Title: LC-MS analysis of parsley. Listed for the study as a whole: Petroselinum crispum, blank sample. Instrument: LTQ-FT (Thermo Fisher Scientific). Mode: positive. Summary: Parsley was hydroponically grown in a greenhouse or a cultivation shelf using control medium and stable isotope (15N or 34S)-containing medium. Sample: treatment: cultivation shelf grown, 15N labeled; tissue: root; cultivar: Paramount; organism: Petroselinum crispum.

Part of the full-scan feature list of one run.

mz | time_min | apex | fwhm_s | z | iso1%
735.298 | 43.78 | 1.4e4 | 36 | - | -
699.262 | 43.82 | 6.2e4 | 43 | 1 | 40
765.221 | 43.82 | 1.9e4 | 42 | - | -
770.314 | 43.82 | 1.4e4 | 12 | - | -
581.148 | 43.85 | 4.7e4 | 19 | 1 | 27
629.170 | 43.85 | 3.6e4 | 22 | - | -
521.135 | 43.85 | 2.8e4 | 20 | - | -
659.224 | 43.85 | 2.5e4 | 14 | - | -
653.296 | 43.89 | 5.8e4 | 17 | - | -
704.860 | 43.97 | 8.2e4 | 15 | - | -
279.076 | 43.97 | 3.4e4 | 38 | - | -
374.021 | 43.97 | 2.2e4 | 38 | - | -
587.176 | 43.97 | 1.7e4 | 26 | - | -
408.077 | 43.97 | 1.1e4 | 36 | - | -
715.273 | 44.05 | 2.8e4 | 26 | 1 | 60
387.107 | 44.05 | 1.6e4 | 23 | - | -
453.233 | 44.05 | 1.3e4 | 20 | - | -
425.090 | 44.05 | 1.1e4 | 25 | - | -
727.206 | 44.11 | 1.3e5 | 15 | 1 | 36
545.188 | 44.11 | 3.3e4 | 19 | - | -
415.122 | 44.11 | 2.5e4 | 27 | - | -
629.259 | 44.11 | 2.4e4 | 27 | - | -
497.112 | 44.11 | 1.8e4 | 19 | - | -
565.157 | 44.11 | 1.5e4 | 20 | - | -
586.176 | 44.11 | 1.5e4 | 18 | - | -
611.233 | 44.16 | 1.4e5 | 27 | 1 | 32
695.214 | 44.16 | 5.4e4 | 14 | 1 | 37
694.217 | 44.16 | 4.0e4 | 23 | - | -
677.192 | 44.16 | 2.9e4 | 23 | - | -
628.259 | 44.16 | 2.7e4 | 26 | - | -
633.210 | 44.16 | 1.3e4 | 14 | - | -
653.224 | 44.22 | 2.2e4 | 22 | - | -
671.229 | 44.22 | 2.0e4 | 18 | 1 | 41
615.267 | 44.22 | 1.9e4 | 19 | - | -
537.213 | 44.22 | 1.5e4 | 97 | - | -
419.191 | 44.22 | 1.4e4 | 15 | - | -
725.155 | 44.22 | 1.2e4 | 21 | - | -
417.102 | 44.28 | 3.9e4 | 25 | - | -
623.200 | 44.28 | 1.6e4 | 28 | - | -
389.180 | 44.35 | 4.4e4 | 18 | - | -
477.196 | 44.35 | 3.5e4 | 22 | - | -
841.288 | 44.35 | 3.1e4 | 31 | - | -
495.221 | 44.35 | 1.6e4 | 15 | - | -
459.185 | 44.35 | 1.3e4 | 15 | - | -
436.341 | 44.35 | 1.1e4 | 123 | - | -
689.229 | 44.41 | 3.1e4 | 18 | - | -
707.252 | 44.41 | 2.3e4 | 19 | - | -
706.255 | 44.41 | 1.9e4 | 18 | - | -
378.122 | 44.41 | 1.6e4 | 19 | - | -
437.165 | 44.41 | 1.2e4 | 15 | - | -
505.264 | 44.47 | 8.5e4 | 15 | - | -
475.121 | 44.47 | 3.0e4 | 19 | - | -
373.222 | 44.47 | 2.0e4 | 19 | - | -
453.139 | 44.53 | 1.1e5 | 19 | 1 | 23
471.162 | 44.53 | 9.5e4 | 19 | 1 | 22
313.092 | 44.53 | 9.1e4 | 19 | 1 | 14
331.102 | 44.53 | 9.0e4 | 19 | 1 | 15
470.165 | 44.53 | 8.5e4 | 19 | - | -
649.211 | 44.53 | 4.2e4 | 24 | - | -
485.128 | 44.53 | 3.8e4 | 24 | - | -
605.186 | 44.53 | 3.4e4 | 23 | - | -
648.211 | 44.53 | 3.2e4 | 16 | - | -
498.197 | 44.53 | 2.2e4 | 19 | - | -
614.742 | 44.53 | 1.6e4 | 27 | - | -
631.190 | 44.53 | 1.4e4 | 27 | - | -
1124.104 | 44.53 | 1.3e4 | 79 | - | -
511.145 | 44.60 | 6.3e4 | 20 | 1 | 28
997.333 | 44.60 | 3.1e4 | 16 | - | -
519.207 | 44.60 | 2.7e4 | 46 | - | -
435.200 | 44.60 | 1.4e4 | 16 | - | -
520.716 | 44.60 | 1.1e4 | 28 | - | -
567.170 | 44.67 | 9.8e4 | 22 | 1 | 31
433.113 | 44.67 | 9.7e4 | 17 | - | -
627.205 | 44.67 | 9.4e4 | 21 | - | -
626.208 | 44.67 | 5.9e4 | 17 | - | -
609.181 | 44.67 | 5.6e4 | 13 | - | -
445.133 | 44.67 | 4.6e4 | 17 | - | -
465.232 | 44.67 | 2.6e4 | 36 | - | -
771.282 | 44.67 | 2.1e4 | 17 | - | -
417.176 | 44.67 | 1.1e4 | 20 | - | -
543.171 | 44.74 | 6.5e4 | 17 | 1 | 25
783.244 | 44.74 | 2.8e4 | 17 | - | -
641.225 | 44.82 | 1.3e4 | 53 | - | -
509.238 | 44.90 | 5.3e4 | 18 | - | -
451.196 | 44.90 | 5.3e4 | 22 | - | -
1037.371 | 44.90 | 4.6e4 | 22 | 1 | 65
671.234 | 44.90 | 4.0e4 | 33 | - | -
645.276 | 44.90 | 3.3e4 | 18 | - | -
425.092 | 44.90 | 2.6e4 | 33 | - | -
966.123 | 44.90 | 1.2e4 | 67 | - | -
413.108 | 44.97 | 1.3e5 | 26 | 1 | 19
538.140 | 44.97 | 1.3e5 | 21 | - | -
515.122 | 44.97 | 1.2e5 | 21 | 1 | 24
431.131 | 44.97 | 9.4e4 | 29 | 1 | 19
761.120 | 44.97 | 8.4e4 | 21 | 1 | 31
689.193 | 44.97 | 7.8e4 | 21 | - | -
430.134 | 44.97 | 6.5e4 | 29 | - | -
875.310 | 44.97 | 6.0e4 | 18 | 1 | 47
461.092 | 44.97 | 5.8e4 | 18 | - | -
760.115 | 44.97 | 5.0e4 | 18 | - | -
679.221 | 44.97 | 4.2e4 | 13 | - | -
752.259 | 44.97 | 4.2e4 | 18 | - | -
785.266 | 44.97 | 3.8e4 | 37 | 1 | 53
249.060 | 44.97 | 3.0e4 | 21 | - | -
595.179 | 44.97 | 2.4e4 | 42 | - | -
373.077 | 44.97 | 2.3e4 | 16 | - | -
231.050 | 44.97 | 2.0e4 | 21 | - | -
745.159 | 45.05 | 1.5e5 | 25 | 1 | 31
489.173 | 45.05 | 1.4e5 | 20 | 1 | 24
459.149 | 45.05 | 1.2e5 | 25 | 1 | 20
307.102 | 45.05 | 1.1e5 | 20 | - | -
488.177 | 45.05 | 8.6e4 | 20 | - | -
837.239 | 45.05 | 7.7e4 | 21 | 1 | 38
768.254 | 45.05 | 6.5e4 | 21 | 1 | 34
635.254 | 45.05 | 3.2e4 | 16 | - | -
373.129 | 45.05 | 2.8e4 | 37 | - | -
289.091 | 45.05 | 2.0e4 | 15 | - | -
791.236 | 45.05 | 1.7e4 | 16 | - | -
290.086 | 45.05 | 1.6e4 | 20 | - | -
594.184 | 45.05 | 1.5e4 | 35 | - | -
685.236 | 45.11 | 5.1e4 | 16 | - | -
667.148 | 45.11 | 4.1e4 | 12 | - | -
1124.125 | 45.11 | 2.0e4 | 15 | - | -
569.255 | 45.11 | 1.3e4 | 26 | - | -
483.069 | 45.11 | 1.2e4 | 26 | - | -
625.227 | 45.23 | 7.1e4 | 15 | - | -
1271.353 | 45.23 | 6.5e4 | 14 | - | -
624.229 | 45.23 | 3.7e4 | 13 | - | -
1171.351 | 45.27 | 1.3e5 | 14 | - | -
355.117 | 45.27 | 3.5e4 | 14 | - | -
660.099 | 45.27 | 3.3e4 | 44 | - | -
1145.367 | 45.32 | 1.5e5 | 17 | 1 | 66
598.248 | 45.32 | 4.0e4 | 20 | - | -
1129.677 | 45.32 | 3.7e4 | 24 | - | -
518.092 | 45.32 | 2.8e4 | 35 | - | -
1411.389 | 45.36 | 9.5e4 | 21 | 2 | 148
614.294 | 45.36 | 8.3e4 | 24 | - | -
517.172 | 45.36 | 5.7e4 | 27 | - | -
843.099 | 45.36 | 5.1e4 | 46 | - | -
518.464 | 45.36 | 4.8e4 | 30 | - | -
433.112 | 45.36 | 4.8e4 | 27 | - | -
1412.869 | 45.36 | 4.7e4 | 21 | - | -
1128.823 | 45.36 | 2.7e4 | 24 | - | -
556.991 | 45.36 | 2.2e4 | 15 | - | -
517.718 | 45.41 | 6.7e4 | 33 | - | -
964.829 | 45.41 | 6.5e4 | 27 | - | -
750.203 | 45.41 | 5.3e4 | 43 | - | -
562.952 | 45.41 | 5.1e4 | 32 | - | -
967.416 | 45.41 | 4.7e4 | 29 | - | -
677.019 | 45.41 | 3.9e4 | 30 | - | -
1122.365 | 45.41 | 3.2e4 | 30 | - | -
518.836 | 45.41 | 2.9e4 | 39 | - | -
564.922 | 45.41 | 2.5e4 | 24 | - | -
563.839 | 45.41 | 2.3e4 | 64 | - | -
610.570 | 45.41 | 2.1e4 | 57 | - | -
519.213 | 45.45 | 5.8e4 | 46 | - | -
1120.622 | 45.45 | 5.2e4 | 27 | - | -
562.073 | 45.45 | 4.8e4 | 36 | - | -
560.324 | 45.45 | 4.7e4 | 27 | - | -
1124.112 | 45.45 | 4.4e4 | 18 | - | -
564.889 | 45.45 | 3.6e4 | 18 | 2 | 86
519.584 | 45.45 | 2.3e4 | 36 | - | -
560.763 | 45.45 | 2.2e4 | 41 | - | -
565.028 | 45.51 | 7.2e4 | 27 | - | -
1130.000 | 45.51 | 4.6e4 | 27 | - | -
675.751 | 45.51 | 3.9e4 | 34 | - | -
563.828 | 45.51 | 3.4e4 | 35 | - | -
113.034 | 45.51 | 3.4e4 | 30 | - | -
1129.811 | 45.51 | 3.3e4 | 27 | - | -
564.860 | 45.51 | 3.0e4 | 27 | - | -
564.798 | 45.51 | 2.3e4 | 21 | - | -
564.830 | 45.51 | 2.1e4 | 30 | - | -
681.168 | 45.62 | 6.7e4 | 15 | - | -
664.073 | 45.62 | 4.9e4 | 24 | - | -
599.247 | 45.72 | 1.6e5 | 15 | 1 | 32
993.287 | 45.72 | 1.2e5 | 18 | 1 | 47
355.118 | 45.72 | 3.5e4 | 15 | - | -
249.206 | 45.72 | 1.9e4 | 564 | - | -
373.129 | 45.72 | 1.8e4 | 18 | - | -
581.223 | 45.76 | 5.1e4 | 11 | - | -
783.193 | 45.76 | 4.3e4 | 18 | - | -
660.106 | 45.76 | 3.5e4 | 27 | - | -
411.128 | 45.76 | 3.2e4 | 21 | - | -
446.165 | 45.81 | 7.3e4 | 18 | - | -
785.267 | 45.81 | 2.8e4 | 27 | - | -
729.274 | 45.87 | 2.9e4 | 15 | - | -
611.234 | 45.87 | 1.3e4 | 28 | - | -
1007.359 | 45.97 | 3.9e4 | 19 | - | -
476.177 | 45.97 | 3.1e4 | 23 | - | -
1023.291 | 45.97 | 2.6e4 | 20 | - | -
614.745 | 45.97 | 2.0e4 | 33 | - | -
517.177 | 46.03 | 7.1e4 | 20 | 1 | 33
477.173 | 46.03 | 6.5e4 | 23 | - | -
459.149 | 46.03 | 6.0e4 | 25 | - | -
425.091 | 46.03 | 2.4e4 | 19 | - | -
694.079 | 46.03 | 1.5e4 | 17 | - | -
301.070 | 46.08 | 1.4e5 | 23 | - | -
723.319 | 46.08 | 8.0e4 | 17 | - | -
573.254 | 46.08 | 5.2e4 | 17 | - | -
639.206 | 46.08 | 2.2e4 | 25 | - | -
